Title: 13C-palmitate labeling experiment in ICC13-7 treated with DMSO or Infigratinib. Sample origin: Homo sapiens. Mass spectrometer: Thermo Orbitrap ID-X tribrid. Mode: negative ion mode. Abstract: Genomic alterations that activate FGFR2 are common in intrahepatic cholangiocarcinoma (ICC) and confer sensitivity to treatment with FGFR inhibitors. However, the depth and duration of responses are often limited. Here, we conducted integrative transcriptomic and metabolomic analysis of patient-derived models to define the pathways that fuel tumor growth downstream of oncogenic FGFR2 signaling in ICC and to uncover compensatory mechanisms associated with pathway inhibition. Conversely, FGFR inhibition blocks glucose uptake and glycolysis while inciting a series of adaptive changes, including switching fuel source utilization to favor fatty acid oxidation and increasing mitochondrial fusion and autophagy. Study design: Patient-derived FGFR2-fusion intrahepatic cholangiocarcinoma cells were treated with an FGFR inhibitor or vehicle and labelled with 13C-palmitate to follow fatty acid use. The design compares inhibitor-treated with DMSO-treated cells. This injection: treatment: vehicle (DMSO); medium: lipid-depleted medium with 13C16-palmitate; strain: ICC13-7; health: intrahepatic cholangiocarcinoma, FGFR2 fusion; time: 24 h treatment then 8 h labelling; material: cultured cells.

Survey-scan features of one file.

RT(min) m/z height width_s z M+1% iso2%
18.53 131.083 1.2e5 7 - - -
18.54 194.906 1.5e5 11 - - -
18.54 172.958 1.4e5 19 - - -
18.54 112.052 9.0e4 16 - - -
18.57 173.104 1.1e6 6 1 0 -
18.57 175.043 5.9e5 19 1 5 -
18.57 100.986 3.4e5 16 - - -
18.57 116.929 2.6e5 11 - - -
18.57 95.980 8.5e4 19 - - -
18.59 173.104 5.6e5 4 1 1 -
18.62 173.104 1.1e6 11 1 0 -
18.62 76.970 7.4e5 11 - - -
18.62 131.083 1.2e5 4 1 5 -
18.63 175.043 1.8e5 4 1 6 -
18.63 140.012 1.1e5 11 - - -
18.63 116.928 9.9e4 6 - - -
18.63 194.906 7.3e4 9 - - -
18.68 173.104 5.5e5 5 1 0 -
18.68 140.012 1.3e5 11 - - -
18.71 100.986 3.3e5 5 - - -
18.71 131.083 1.4e5 14 - - -
18.71 89.024 1.2e5 11 - - -
18.71 144.975 7.5e4 8 - - -
18.72 173.104 9.8e5 8 1 0 -
18.72 116.929 2.5e5 14 - - -
18.72 112.052 9.8e4 14 - - -
18.75 86.000 7.7e4 35 - - -
18.77 100.986 3.8e5 8 - - -
18.77 175.043 2.0e5 13 1 17 2
18.80 76.970 7.8e5 14 - - -
18.80 116.929 2.4e5 8 - - -
18.80 172.958 1.5e5 14 - - -
18.80 194.906 1.5e5 11 - - -
18.80 140.012 1.4e5 19 - - -
18.80 144.975 7.8e4 8 - - -
18.80 195.086 7.5e4 8 - - -
18.84 175.043 4.8e5 8 1 6 1
18.84 89.024 1.4e5 24 - - -
18.84 131.083 1.1e5 14 - - -
18.84 112.052 9.5e4 16 - - -
18.86 175.043 2.0e5 5 1 15 -
18.86 140.012 1.0e5 10 - - -
18.86 116.929 1.0e5 5 - - -
18.89 172.958 1.5e5 8 - - -
18.90 173.104 8.1e5 14 - - -
18.90 194.906 1.8e5 8 - - -
18.93 212.075 8.4e5 52 - - -
18.93 175.043 5.3e5 11 1 6 -
18.93 116.929 2.6e5 8 - - -
18.95 100.986 3.7e5 11 - - -
18.99 100.986 1.1e5 7 - - -
18.99 172.958 8.9e4 5 - - -
19.02 76.970 7.5e5 24 - - -
19.02 90.971 3.6e5 38 - - -
19.02 191.020 8.8e4 8 - - -
19.04 173.104 3.7e5 6 - - -
19.04 116.929 2.8e5 22 - - -
19.04 175.043 2.1e5 5 - - -
19.04 194.906 1.1e5 8 - - -
19.04 144.975 8.2e4 8 - - -
19.07 172.958 1.6e5 14 - - -
19.07 191.020 9.7e4 12 - - -
19.07 213.078 8.3e4 171 1 5 -
19.08 175.043 5.3e5 8 - - -
19.08 140.012 9.9e4 11 - - -
19.08 112.052 9.0e4 30 - - -
19.12 100.986 3.7e5 11 - - -
19.13 173.104 5.9e5 16 - - -
19.13 194.906 2.1e5 14 - - -
19.13 144.975 8.3e4 11 - - -
19.16 212.075 8.0e5 11 - - -
19.16 76.970 7.3e5 14 - - -
19.17 173.104 2.9e5 5 1 1 -
19.22 175.043 5.7e5 8 1 5 3
19.22 140.012 9.0e4 11 - - -
19.25 173.104 4.2e5 8 1 0 -
19.25 100.986 3.8e5 8 - - -
19.25 194.906 1.9e5 11 - - -
19.27 194.906 1.2e5 11 - - -
19.27 100.986 1.1e5 7 - - -
19.30 100.986 3.6e5 8 - - -
19.30 140.012 1.1e5 16 - - -
19.31 116.929 2.8e5 5 - - -
19.31 172.958 1.6e5 11 - - -
19.31 191.020 1.1e5 16 1 16 -
19.34 175.043 5.2e5 12 1 6 -
19.36 173.104 3.8e5 8 - - -
19.36 194.906 2.3e5 8 - - -
19.39 76.970 7.8e5 16 - - -
19.39 175.043 5.2e5 14 - - -
19.39 86.000 7.8e4 24 - - -
19.40 175.043 2.2e5 5 - - -
19.40 173.104 2.2e5 5 - - -
19.40 116.928 1.2e5 7 1 0 -
19.43 90.971 3.9e5 27 - - -
19.43 95.980 9.3e4 24 - - -
19.45 100.986 4.1e5 13 - - -
19.45 116.929 3.0e5 8 1 0 -
19.45 172.958 1.6e5 5 - - -
19.45 191.020 1.1e5 18 1 13 2
19.45 193.026 8.0e4 73 1 19 25
19.48 173.104 3.4e5 11 - - -
19.48 194.906 2.3e5 7 - - -
19.49 175.043 5.4e5 8 - - -
19.49 191.020 7.7e4 13 1 18 -
19.52 116.929 3.0e5 6 - - -
19.53 112.052 8.3e4 8 - - -
19.57 212.075 8.2e5 43 - - -
19.57 175.043 5.5e5 8 1 3 -
19.58 194.906 2.5e5 11 - - -
19.58 173.104 1.8e5 14 - - -
19.58 172.958 1.7e5 8 - - -
19.61 76.970 7.6e5 14 - - -
19.61 95.980 8.1e4 14 - - -
19.63 100.986 4.2e5 13 - - -
19.63 140.012 9.3e4 30 - - -
19.66 175.043 5.1e5 12 1 2 -
19.66 90.971 3.7e5 8 - - -
19.66 116.929 3.0e5 8 - - -
19.66 105.000 2.5e5 16 1 1 -
19.67 173.104 2.8e5 22 - - -
19.67 194.906 1.4e5 11 - - -
19.70 116.929 3.1e5 14 - - -
19.70 86.000 8.0e4 14 - - -
19.72 175.043 2.2e5 11 1 5 -
19.72 116.928 1.2e5 5 - - -
19.75 76.970 7.5e5 19 - - -
19.75 100.986 4.4e5 11 - - -
19.75 194.906 2.6e5 14 - - -
19.75 172.958 1.8e5 22 - - -
19.75 112.052 8.0e4 8 - - -
19.76 175.043 5.3e5 11 1 6 -
19.76 156.943 8.1e4 19 - - -
19.79 191.020 9.6e4 41 - - -
19.84 100.986 4.5e5 8 - - -
19.84 105.000 2.4e5 16 - - -
19.84 112.052 8.1e4 14 - - -
19.85 175.043 2.3e5 6 - - -
19.88 76.970 7.5e5 14 - - -
19.88 175.043 5.0e5 8 - - -
19.88 105.000 2.3e5 6 - - -
19.90 194.906 1.5e5 11 1 1 5
19.90 173.104 1.3e5 11 - - -
19.90 116.928 1.3e5 11 - - -
19.93 100.986 4.6e5 6 - - -
19.93 144.975 1.1e5 11 - - -
19.93 156.943 8.8e4 15 - - -
19.93 140.012 8.1e4 14 - - -
19.93 86.000 7.7e4 8 - - -
19.94 175.043 2.2e5 9 - - -
19.94 173.104 2.0e5 16 - - -
19.97 76.970 7.4e5 8 - - -
19.97 116.929 3.1e5 16 - - -
19.97 194.906 2.6e5 13 - - -
19.97 112.052 7.8e4 5 - - -
19.99 172.958 1.7e5 11 - - -
19.99 100.986 1.4e5 5 - - -
20.03 175.043 5.4e5 11 - - -
20.03 116.929 1.3e5 5 - - -
20.06 76.970 7.7e5 8 - - -
20.06 100.986 5.0e5 8 - - -
20.06 116.929 3.1e5 7 - - -
20.06 105.000 2.3e5 41 - - -
20.06 89.024 1.2e5 8 - - -
20.11 76.970 7.5e5 14 - - -
20.16 175.043 5.5e5 14 - - -
20.16 172.958 1.8e5 16 - - -
20.16 156.943 8.2e4 14 - - -
20.17 100.986 5.0e5 5 - - -
20.17 116.929 3.1e5 8 - - -
20.17 194.906 2.6e5 11 - - -
20.17 144.975 1.2e5 11 - - -
20.21 116.928 1.2e5 10 - - -
20.21 144.975 1.2e5 11 - - -
20.25 100.986 5.3e5 8 - - -
20.25 90.971 3.7e5 14 - - -
20.25 173.104 1.5e5 19 - - -
20.29 212.075 8.1e5 14 - - -
20.29 116.929 3.1e5 8 - - -
20.31 175.043 2.3e5 5 - - -
20.31 194.906 1.4e5 9 - - -
20.31 116.929 1.2e5 10 - - -
20.35 100.986 5.6e5 5 - - -
20.35 116.929 2.9e5 11 - - -
20.35 194.906 2.4e5 22 - - -
20.35 172.958 1.6e5 8 1 0 -
20.35 112.052 8.1e4 22 - - -
20.38 78.959 1.5e5 38 - - -
20.38 144.975 1.5e5 11 - - -
20.38 89.024 1.3e5 22 - - -
20.40 175.043 5.4e5 8 - - -
20.40 116.928 1.2e5 8 - - -
20.40 166.957 9.3e4 14 - - -
20.43 76.970 7.5e5 14 - - -
20.43 100.986 5.9e5 5 - - -
20.43 112.052 7.8e4 14 - - -
20.44 172.958 1.0e5 8 - - -
20.44 122.968 7.7e4 8 - - -
20.47 212.075 8.0e5 64 - - -
20.47 100.986 7.0e5 8 - - -
